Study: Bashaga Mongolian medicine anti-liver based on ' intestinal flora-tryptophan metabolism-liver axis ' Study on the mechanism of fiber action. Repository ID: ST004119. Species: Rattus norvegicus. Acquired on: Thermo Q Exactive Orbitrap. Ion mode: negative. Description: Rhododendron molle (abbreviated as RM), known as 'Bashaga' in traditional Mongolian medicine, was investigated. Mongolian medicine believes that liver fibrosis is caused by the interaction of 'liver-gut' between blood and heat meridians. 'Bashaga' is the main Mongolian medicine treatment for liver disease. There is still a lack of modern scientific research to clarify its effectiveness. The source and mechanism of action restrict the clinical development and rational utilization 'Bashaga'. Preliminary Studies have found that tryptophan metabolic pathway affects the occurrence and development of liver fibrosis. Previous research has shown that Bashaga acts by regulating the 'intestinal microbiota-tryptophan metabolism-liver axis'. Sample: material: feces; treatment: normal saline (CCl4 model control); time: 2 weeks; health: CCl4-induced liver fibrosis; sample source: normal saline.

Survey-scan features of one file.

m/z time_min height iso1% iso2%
162.8924 5.60 2.3e4 - -
225.8967 5.60 1.3e4 - -
580.3276 5.63 3.7e5 41 -
495.2788 5.63 1.9e5 29 -
465.2976 5.63 1.6e5 30 -
539.3045 5.63 1.6e5 - -
419.2917 5.63 7.9e4 - -
549.2886 5.63 6.8e4 - -
401.2807 5.63 6.4e4 - -
466.3254 5.63 5.0e4 - -
325.1656 5.63 4.9e4 - -
340.2030 5.63 4.3e4 - -
545.3134 5.63 3.2e4 - -
281.1758 5.63 3.2e4 - -
243.7550 5.63 3.0e4 - -
569.3138 5.63 2.4e4 - -
187.0968 5.63 2.0e4 - -
494.3205 5.63 1.8e4 - -
459.2733 5.67 2.7e5 24 -
537.2155 5.67 1.2e5 - -
293.2123 5.67 5.9e4 - -
351.1845 5.67 5.7e4 - -
464.3462 5.67 4.7e4 - -
637.1405 5.67 4.5e4 - -
784.5801 5.67 4.4e4 - -
551.2661 5.67 4.0e4 - -
559.1974 5.67 3.8e4 - -
395.2436 5.67 3.0e4 - -
541.2837 5.67 3.0e4 - -
125.8978 5.67 2.6e4 - -
151.0390 5.67 2.4e4 - -
138.0185 5.67 2.4e4 - -
205.9227 5.67 2.1e4 - -
423.1877 5.71 1.5e5 - -
196.8106 5.71 1.4e5 - -
472.0089 5.71 1.3e5 - -
372.1662 5.71 9.6e4 - -
259.1913 5.71 7.2e4 - -
116.9196 5.71 4.4e4 - -
496.3362 5.71 4.3e4 - -
207.1384 5.71 4.2e4 - -
281.1324 5.71 3.0e4 - -
341.1606 5.71 2.9e4 - -
319.1916 5.71 2.8e4 - -
464.3098 5.71 1.8e4 - -
487.1740 5.74 1.8e5 - -
216.0126 5.74 1.1e5 - -
505.3540 5.74 8.9e4 - -
211.1334 5.74 6.8e4 - -
523.3095 5.74 5.8e4 - -
498.3521 5.74 5.7e4 - -
621.4012 5.74 4.4e4 - -
531.2993 5.74 4.2e4 - -
671.3490 5.74 3.8e4 - -
357.2649 5.74 3.6e4 - -
480.3414 5.74 2.9e4 - -
507.2957 5.74 2.0e4 - -
367.2124 5.74 1.5e4 - -
536.3228 5.78 3.9e5 30 -
491.2102 5.78 2.4e5 26 -
541.3150 5.78 1.7e5 - -
598.1919 5.78 1.4e5 - -
693.4208 5.78 1.2e5 - -
600.1884 5.78 8.1e4 - -
634.1682 5.78 7.7e4 - -
783.5769 5.78 7.1e4 - -
427.2620 5.78 5.9e4 - -
554.1238 5.78 5.4e4 - -
743.3340 5.78 3.5e4 - -
518.1473 5.78 3.2e4 - -
507.2781 5.78 2.4e4 - -
417.2283 5.82 2.0e5 20 -
480.2245 5.82 8.1e4 - -
492.2345 5.82 7.7e4 - -
462.2686 5.82 3.6e4 - -
407.2437 5.82 2.5e4 - -
501.3224 5.85 6.4e4 - -
543.3360 5.85 3.8e4 - -
483.3111 5.85 2.2e4 - -
174.9552 5.89 3.7e5 - -
389.2004 5.89 3.6e5 20 -
377.2697 5.89 2.9e5 - -
455.3165 5.89 8.4e4 - -
341.2333 5.89 5.1e4 - -
131.0702 5.89 3.7e4 - -
129.0545 5.89 2.6e4 - -
461.3275 5.92 2.9e5 28 -
535.2000 5.92 2.0e5 - -
368.2804 5.92 6.5e4 - -
521.3486 5.92 6.3e4 - -
333.2070 5.92 4.8e4 - -
436.2469 5.92 4.7e4 - -
148.0506 5.92 4.3e4 - -
501.2873 5.92 4.2e4 - -
122.0348 5.92 4.2e4 - -
357.2283 5.92 3.9e4 - -
465.2313 5.92 3.8e4 - -
351.2178 5.92 3.4e4 - -
179.9354 5.92 2.6e4 - -
580.3279 5.96 3.8e5 35 -
343.2852 5.96 6.2e4 - -
280.8689 5.96 4.2e4 - -
494.3206 5.96 2.7e4 - -
288.1220 5.96 2.3e4 - -
205.9146 5.96 1.9e4 - -
407.3278 6.00 2.2e5 - -
469.2960 6.00 1.5e5 - -
265.2173 6.00 1.3e5 - -
509.2886 6.00 1.2e5 30 -
499.3084 6.00 8.2e4 - -
465.3219 6.00 8.0e4 - -
242.8996 6.00 7.9e4 - -
511.2740 6.00 7.2e4 - -
474.2626 6.00 6.3e4 - -
421.1905 6.00 5.9e4 - -
383.1896 6.00 5.1e4 - -
527.3036 6.00 4.5e4 - -
241.9112 6.00 3.0e4 - -
211.9207 6.00 3.0e4 - -
191.9278 6.00 2.7e4 - -
527.2683 6.00 2.7e4 - -
170.8699 6.00 2.3e4 - -
171.0656 6.00 2.2e4 - -
211.9460 6.00 2.2e4 - -
391.2142 6.00 2.0e4 - -
523.2727 6.00 1.7e4 - -
523.3097 6.03 2.1e5 - -
457.2965 6.03 1.2e5 20 -
188.9323 6.03 1.1e5 - -
505.3172 6.03 8.8e4 - -
249.1131 6.03 8.0e4 - -
512.3059 6.03 5.3e4 - -
360.7147 6.03 3.7e4 - -
197.9096 6.03 3.3e4 - -
379.2490 6.03 3.1e4 - -
640.4504 6.03 3.0e4 - -
210.9493 6.03 2.9e4 - -
479.3012 6.03 2.8e4 - -
275.9060 6.03 2.8e4 - -
325.2021 6.03 2.5e4 - -
465.2858 6.03 2.3e4 - -
413.2547 6.03 1.5e4 - -
387.2541 6.07 2.0e5 32 -
433.2594 6.07 1.7e5 26 -
405.2311 6.07 4.9e4 - -
562.3152 6.07 4.4e4 - -
339.2541 6.07 3.6e4 - -
445.2958 6.10 1.9e5 20 -
475.3434 6.10 9.0e4 34 -
939.4961 6.10 6.2e4 - -
531.3319 6.10 5.9e4 - -
337.8767 6.10 2.8e4 - -
419.2438 6.10 2.3e4 - -
117.0181 6.10 1.6e4 - -
511.3042 6.14 1.5e5 - -
510.3262 6.14 1.2e5 - -
377.2097 6.14 9.9e4 - -
295.1549 6.14 9.7e4 - -
491.3381 6.14 8.8e4 31 -
511.3277 6.14 7.8e4 - -
539.3590 6.14 4.8e4 - -
511.3637 6.14 4.6e4 - -
519.3326 6.14 2.6e4 - -
234.8555 6.14 1.9e4 - -
353.2335 6.14 1.9e4 - -
459.3118 6.18 2.5e5 30 -
447.3116 6.18 2.5e5 26 -
314.2418 6.18 1.9e5 - -
503.3378 6.18 1.2e5 - -
523.2915 6.18 1.0e5 - -
405.1950 6.18 6.8e4 - -
194.0817 6.18 5.2e4 - -
621.4002 6.18 4.8e4 - -
521.3485 6.18 4.8e4 - -
622.1662 6.18 4.1e4 - -
285.9517 6.18 4.0e4 - -
501.2885 6.18 3.7e4 - -
263.8662 6.18 3.7e4 - -
279.8609 6.18 2.9e4 - -
506.3206 6.18 1.4e4 - -
253.8263 6.18 1.4e4 - -
455.3166 6.21 3.6e5 - -
239.9033 6.21 3.0e5 - -
257.8190 6.21 2.1e5 - -
618.1739 6.21 2.0e5 25 89
455.2475 6.21 1.4e5 - -
554.7187 6.21 9.1e4 - -
467.2470 6.21 6.9e4 - -
191.1070 6.21 6.2e4 - -
408.7885 6.21 5.9e4 - -
331.1915 6.21 5.1e4 - -
157.8619 6.21 5.0e4 - -
241.7577 6.21 4.7e4 - -
180.8301 6.21 4.0e4 - -
225.1492 6.21 4.0e4 - -
195.8009 6.21 3.3e4 - -
472.8334 6.21 3.2e4 - -
158.8457 6.21 3.0e4 - -
257.2121 6.21 2.5e4 - -
571.7090 6.21 2.3e4 - -
